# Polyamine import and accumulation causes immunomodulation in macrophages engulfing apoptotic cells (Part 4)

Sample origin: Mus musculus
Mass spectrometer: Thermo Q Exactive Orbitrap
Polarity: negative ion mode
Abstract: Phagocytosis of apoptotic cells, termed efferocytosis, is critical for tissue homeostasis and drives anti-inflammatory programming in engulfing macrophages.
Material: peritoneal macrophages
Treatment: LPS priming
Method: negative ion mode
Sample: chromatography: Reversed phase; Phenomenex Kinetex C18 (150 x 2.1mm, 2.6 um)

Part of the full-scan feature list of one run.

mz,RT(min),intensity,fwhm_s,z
130.058,1.76,5.0e4,24,-
161.063,1.76,3.6e4,4,-
202.073,1.76,2.4e4,9,-
127.025,1.76,2.1e4,2,-
254.176,1.77,1.4e5,1,-
318.979,1.77,1.3e5,2,-
127.039,1.77,5.7e4,46,-
201.112,1.77,4.2e4,2,-
112.014,1.77,3.9e4,13,-
124.058,1.77,2.8e4,13,-
230.139,1.77,2.7e4,1,-
498.289,1.77,2.5e4,1,-
111.030,1.77,1.8e4,3,-
241.057,1.77,1.8e4,3,-
124.014,1.77,1.7e4,8,-
120.995,1.77,1.6e4,6,-
100.039,1.77,1.3e5,46,-
175.078,1.77,9.2e4,4,1
177.094,1.77,4.2e4,4,-
126.018,1.77,3.6e4,23,-
152.001,1.77,2.4e4,15,-
183.067,1.77,2.0e4,8,-
177.040,1.77,1.9e4,6,-
174.077,1.77,1.7e4,2,-
96.008,1.78,1.4e5,68,-
84.027,1.78,1.2e5,44,-
127.050,1.78,7.7e4,20,-
157.061,1.78,5.6e4,17,-
126.029,1.78,4.9e4,22,-
151.050,1.78,4.5e4,16,-
108.044,1.78,4.3e4,12,-
125.054,1.78,3.6e4,17,-
237.116,1.78,3.4e4,5,-
201.149,1.78,3.3e4,5,-
394.975,1.78,2.7e4,2,-
155.081,1.78,2.6e4,6,-
136.039,1.78,2.5e4,4,-
131.984,1.78,2.3e4,29,-
137.071,1.78,2.1e4,9,-
199.169,1.78,1.7e4,12,-
144.065,1.79,9.6e4,41,-
137.034,1.79,9.3e4,20,-
169.061,1.79,3.7e4,15,-
302.099,1.79,2.9e4,6,-
153.066,1.79,2.7e4,15,-
330.081,1.79,1.8e4,5,-
225.089,1.79,1.7e4,4,-
184.062,1.79,1.6e4,7,-
126.935,1.79,1.6e4,3,-
174.066,1.79,1.6e4,8,-
156.065,1.79,1.5e5,29,-
100.003,1.79,1.3e5,66,-
110.023,1.79,1.2e5,29,-
368.976,1.79,1.1e5,2,-
363.060,1.79,8.7e4,3,1
301.041,1.79,7.5e4,4,-
111.055,1.79,6.9e4,18,-
367.031,1.79,6.8e4,4,-
223.100,1.79,6.8e4,5,-
164.045,1.79,6.5e4,19,-
152.045,1.79,6.0e4,26,-
172.097,1.79,5.2e4,51,-
281.121,1.79,4.6e4,2,-
367.086,1.79,4.4e4,6,-
255.232,1.79,3.9e4,18,-
381.047,1.79,3.9e4,3,-
116.042,1.79,3.6e4,23,-
375.052,1.79,3.5e4,5,-
164.082,1.79,3.4e4,18,-
253.056,1.79,2.8e4,5,-
261.059,1.79,2.5e4,6,-
341.179,1.79,2.5e4,3,-
88.039,1.79,2.4e4,24,-
237.062,1.79,2.4e4,4,-
190.072,1.79,2.4e4,10,-
445.137,1.79,2.1e4,4,-
168.040,1.79,2.1e4,14,-
343.099,1.79,2.0e4,4,-
191.093,1.79,1.8e4,7,-
140.070,1.79,1.7e4,3,-
209.084,1.79,1.6e4,4,-
219.175,1.79,1.4e4,3,-
353.070,1.80,1.3e5,7,1
143.070,1.80,1.2e5,28,-
300.043,1.80,1.1e5,4,-
101.034,1.80,1.1e5,62,-
115.005,1.80,9.5e4,66,-
321.080,1.80,8.7e4,6,-
146.023,1.80,8.2e4,6,-
377.076,1.80,7.4e4,3,-
377.021,1.80,6.1e4,4,1
76.968,1.80,4.4e4,4,-
107.037,1.80,4.1e4,22,-
171.076,1.80,3.4e4,12,-
116.923,1.80,3.4e4,16,-
276.053,1.80,3.3e4,6,-
141.066,1.80,3.1e4,14,-
94.028,1.80,3.1e4,14,-
163.078,1.80,2.8e4,4,-
222.066,1.80,2.6e4,4,-
389.068,1.80,2.2e4,5,-
128.045,1.80,2.2e4,39,-
88.011,1.80,2.0e4,29,-
103.010,1.80,1.8e4,12,-
152.082,1.80,1.8e4,10,-
149.034,1.80,1.7e4,8,-
327.163,1.80,1.7e4,3,-
162.077,1.80,1.6e4,8,-
136.014,1.80,1.4e4,10,-
188.093,1.80,1.3e4,2,-
152.967,1.80,5.3e4,6,-
104.017,1.80,4.8e4,22,-
381.101,1.80,3.9e4,6,-
162.099,1.80,3.1e4,8,-
170.978,1.80,2.3e4,6,-
144.029,1.80,2.1e4,19,-
102.029,1.80,1.9e4,17,-
223.063,1.80,1.8e4,3,-
162.030,1.80,1.6e4,12,-
443.141,1.81,1.5e5,5,1
295.137,1.81,1.1e5,2,-
112.039,1.81,1.1e5,41,-
267.072,1.81,6.3e4,6,-
110.071,1.81,5.1e4,16,-
116.070,1.81,4.8e4,28,-
126.055,1.81,4.3e4,18,-
113.059,1.81,3.7e4,24,-
137.023,1.81,3.5e4,17,-
281.088,1.81,3.2e4,6,-
192.077,1.81,3.0e4,18,-
297.065,1.81,2.7e4,6,-
185.006,1.81,2.3e4,2,-
167.045,1.81,1.7e4,4,-
177.058,1.81,1.7e4,5,-
212.093,1.81,1.5e4,6,-
188.057,1.81,1.5e4,5,-
139.050,1.82,7.7e4,17,-
282.083,1.82,2.2e4,4,-
200.093,1.82,2.0e4,8,-
308.066,1.82,1.9e4,4,-
171.040,1.82,1.7e4,14,-
147.030,1.82,1.6e4,4,-
309.170,1.82,1.3e5,1,-
283.137,1.82,9.8e4,2,-
135.044,1.83,8.3e4,6,-
277.051,1.83,1.4e5,6,-
151.039,1.83,1.2e5,3,-
534.984,1.83,7.6e4,2,-
130.050,1.83,7.4e4,38,-
194.905,1.83,4.8e4,7,-
253.093,1.83,4.3e4,9,-
141.091,1.83,3.4e4,8,-
339.002,1.83,3.3e4,3,-
136.006,1.83,3.3e4,20,-
221.131,1.83,3.3e4,9,-
257.176,1.83,2.5e4,3,-
123.038,1.83,2.1e4,11,-
327.093,1.83,2.1e4,6,-
392.976,1.83,2.1e4,1,-
141.054,1.83,2.0e4,25,-
256.191,1.84,7.2e4,1,-
103.039,1.84,6.2e4,59,-
313.114,1.84,3.8e4,9,-
171.138,1.84,3.6e4,20,-
162.055,1.84,2.4e4,29,-
83.043,1.84,2.0e4,15,-
253.144,1.84,1.7e4,2,-
174.077,1.84,1.6e4,4,-
252.103,1.85,1.5e5,6,-
309.153,1.85,1.4e5,3,1
165.040,1.85,1.2e5,3,-
225.061,1.85,5.5e4,2,-
84.021,1.85,3.3e4,14,-
193.008,1.85,3.2e4,32,-
277.184,1.85,2.7e4,4,-
139.014,1.85,2.6e4,16,-
238.088,1.85,2.0e4,2,-
135.011,1.85,1.9e4,4,-
205.107,1.85,1.8e4,3,-
90.018,1.85,1.8e4,5,-
96.044,1.85,1.8e4,12,-
103.010,1.85,1.6e4,4,-
144.044,1.85,1.2e5,2,-
129.029,1.85,9.3e4,65,-
365.140,1.85,9.0e4,2,-
112.998,1.85,8.4e4,27,-
93.000,1.85,7.0e4,9,-
223.124,1.85,6.3e4,8,-
151.060,1.85,5.9e4,16,-
127.013,1.85,5.4e4,29,-
141.029,1.85,4.7e4,56,-
131.070,1.85,4.4e4,26,-
166.061,1.85,4.2e4,13,-
209.102,1.85,3.8e4,10,-
254.176,1.85,2.8e4,1,-
194.973,1.85,2.1e4,11,-
111.044,1.85,2.0e4,16,-
216.088,1.85,1.9e4,7,-
554.345,1.85,1.8e4,5,-
131.043,1.85,1.7e4,6,-
126.066,1.85,1.7e4,9,-
243.009,1.85,1.5e4,2,-
275.168,1.86,6.4e4,3,-
215.165,1.86,6.0e4,2,-
155.070,1.86,1.9e4,10,-
102.026,1.86,1.4e4,4,-
228.993,1.87,1.7e4,3,-
92.973,1.87,1.1e5,23,-
187.060,1.87,7.5e4,3,-
113.023,1.87,7.0e4,13,-
208.104,1.87,5.4e4,9,-
115.013,1.87,5.3e4,51,-
135.944,1.87,5.2e4,7,-
236.971,1.87,4.9e4,5,-
355.139,1.87,4.7e4,1,-
105.018,1.87,4.7e4,17,-
99.007,1.87,4.7e4,19,-
393.158,1.87,3.9e4,3,-
447.143,1.87,3.5e4,1,-
194.097,1.87,3.0e4,10,-
132.044,1.87,2.9e4,2,-
172.993,1.87,2.5e4,6,-
159.938,1.87,2.5e4,4,-
481.246,1.87,2.2e4,3,-
580.361,1.87,2.0e4,5,-
154.050,1.87,1.8e4,14,-
99.924,1.87,1.8e4,65,-
295.086,1.87,1.8e4,7,-
129.969,1.87,1.7e4,3,-
135.970,1.87,1.6e4,9,-
233.066,1.88,1.4e5,2,-
236.105,1.88,1.4e5,1,-
118.925,1.88,1.3e5,17,-
125.899,1.88,1.0e5,5,-
359.065,1.88,9.5e4,8,1
123.007,1.88,8.8e4,3,-
91.002,1.88,7.9e4,52,-
160.934,1.88,7.3e4,6,-
345.049,1.88,6.9e4,8,-
279.163,1.88,6.3e4,2,-
111.007,1.88,6.1e4,4,-
158.938,1.88,6.0e4,2,-
369.155,1.88,5.1e4,1,-
139.002,1.88,4.8e4,2,-
93.033,1.88,4.4e4,3,-
94.970,1.88,4.4e4,16,-
201.040,1.88,4.3e4,3,-
82.953,1.88,4.2e4,11,-
127.896,1.88,4.1e4,4,-
77.792,1.88,3.8e4,2,-
185.045,1.88,3.6e4,2,-
482.254,1.88,3.3e4,5,2
140.034,1.88,3.0e4,17,-
407.174,1.88,2.9e4,2,-
97.028,1.88,2.8e4,3,-
79.955,1.88,2.7e4,3,-
137.939,1.88,2.2e4,6,-
163.096,1.88,2.1e4,7,-
139.039,1.88,2.0e4,1,-
123.044,1.88,2.0e4,3,-
321.174,1.88,1.9e4,1,-
203.990,1.88,1.9e4,5,-
134.023,1.88,1.8e4,4,-
221.957,1.88,2.9e4,7,-
81.033,1.88,1.7e4,1,-
156.029,1.88,1.4e4,5,-
138.018,1.89,1.0e5,3,-
305.032,1.89,3.2e4,5,-
407.280,1.89,2.6e4,2,-
100.932,1.89,1.9e4,16,-
251.113,1.89,1.8e4,9,-
207.942,1.89,1.6e4,4,-
151.014,1.89,1.5e4,7,-
337.184,1.90,1.5e5,3,1
353.200,1.90,1.2e5,2,-
234.975,1.90,9.0e4,6,-
79.955,1.90,2.7e4,3,-
147.945,1.90,2.3e4,9,-
464.314,1.90,2.2e4,8,-
73.011,1.90,1.6e4,7,-
237.098,1.90,1.1e5,10,-
283.104,1.90,9.5e4,7,-
297.119,1.90,8.4e4,9,-
651.375,1.90,5.5e4,2,-
132.866,1.90,4.7e4,5,-
397.226,1.90,4.6e4,1,-
425.109,1.90,3.7e4,2,-
81.296,1.90,3.7e4,2,-
158.870,1.90,3.6e4,4,-
144.922,1.90,3.5e4,17,-
144.040,1.90,3.4e4,20,-
160.867,1.90,2.9e4,4,-
197.026,1.90,2.1e4,4,-
602.346,1.90,1.8e4,2,-
160.938,1.90,1.7e4,6,-
132.922,1.90,1.6e4,5,-
588.330,1.90,1.6e4,1,-
205.106,1.90,1.5e4,3,-
222.955,1.90,1.4e4,3,-
115.919,1.91,6.7e4,29,-
303.199,1.91,2.5e4,2,-
177.967,1.91,2.1e4,6,-
150.001,1.91,1.3e4,1,-
221.106,1.91,1.1e4,2,-
116.933,1.92,6.6e4,5,-
383.036,1.92,3.5e4,11,-
271.191,1.92,2.6e4,2,-
569.364,1.92,1.3e4,5,-
171.040,1.92,1.2e4,3,-
407.187,1.92,1.2e5,3,1
252.103,1.92,1.2e5,4,-
135.893,1.92,8.7e4,3,-
167.836,1.92,5.4e4,2,-
169.833,1.92,5.1e4,3,-
421.203,1.92,4.1e4,2,-
153.991,1.92,3.7e4,12,-
132.899,1.92,3.2e4,3,-
168.988,1.92,3.0e4,11,-
171.830,1.92,2.7e4,2,-
137.890,1.92,2.4e4,3,-
84.800,1.92,2.3e4,2,-
439.125,1.92,2.1e4,2,-
180.077,1.92,1.9e4,18,-
337.205,1.93,1.1e5,2,-
307.194,1.93,6.9e4,2,-
290.197,1.93,5.7e4,2,-
582.377,1.93,4.9e4,6,1
429.180,1.93,4.8e4,9,-
599.320,1.93,3.1e4,2,-
367.231,1.93,2.1e4,2,-
306.200,1.93,1.9e4,11,-
106.047,1.93,1.5e4,7,-
129.037,1.93,1.2e4,6,-
270.207,1.93,4.5e4,3,-
568.361,1.93,3.9e4,7,-
369.020,1.93,3.5e4,9,-
120.037,1.93,1.1e4,4,-
353.215,1.94,8.0e4,3,1
473.282,1.94,7.2e4,2,-
155.106,1.94,2.4e4,8,-
229.180,1.94,1.2e4,2,-
321.210,1.95,3.9e4,3,-
351.220,1.95,2.6e4,2,-
211.094,1.95,1.4e5,2,-
225.110,1.95,8.2e4,2,-
443.195,1.95,4.0e4,11,-
152.034,1.95,2.1e4,4,-
381.246,1.95,2.0e4,2,-
159.101,1.95,1.8e4,3,-
367.214,1.95,1.6e4,10,-
417.267,1.95,1.5e4,9,-
99.027,1.95,1.3e4,4,-
305.197,1.96,1.1e5,15,-
578.346,1.96,8.0e4,3,1
788.544,1.96,8.0e4,8,1
564.330,1.96,6.3e4,3,-
473.402,1.96,5.1e4,2,1
436.283,1.96,3.3e4,4,-
846.622,1.96,3.1e4,8,1
99.007,1.96,2.3e4,5,-
818.592,1.96,2.2e4,7,1
524.299,1.96,1.4e4,3,-
419.283,1.96,1.4e4,8,-
126.066,1.96,1.2e4,18,-
168.077,1.96,9.6e3,15,-
213.149,1.97,4.7e4,2,-
489.277,1.97,4.0e4,2,-
832.607,1.97,2.3e4,7,1
125.899,1.97,2.2e4,3,-
497.167,1.97,2.0e4,7,-
812.543,1.97,1.6e4,7,-
152.082,1.97,1.6e4,8,-
126.995,1.97,1.5e4,2,-
444.142,1.97,1.4e4,8,-
844.607,1.97,1.3e4,5,-
329.288,1.97,1.2e4,6,-
89.034,1.97,9.8e3,6,-
357.122,1.97,3.8e4,10,-
407.265,1.97,3.7e4,11,-
371.138,1.97,3.5e4,10,-
419.151,1.97,2.9e4,11,-
425.185,1.97,2.8e4,14,-
283.264,1.97,2.7e4,17,-
519.390,1.97,2.5e4,24,-
297.047,1.97,2.3e4,2,-
294.982,1.97,2.2e4,2,-
131.989,1.97,1.7e4,7,-
383.174,1.97,1.5e4,11,-
391.288,1.97,1.5e4,7,-
430.181,1.97,1.4e4,5,-
197.013,1.97,1.2e4,4,-
503.162,1.97,1.0e4,6,-
112.980,1.97,9.5e3,3,-
453.270,1.98,1.2e5,14,1
411.169,1.98,4.1e4,10,1
403.288,1.98,2.4e4,11,-
804.575,1.98,1.9e4,8,-
838.560,1.98,1.8e4,6,-
760.513,1.98,1.3e4,5,-
212.978,1.98,1.2e4,5,-
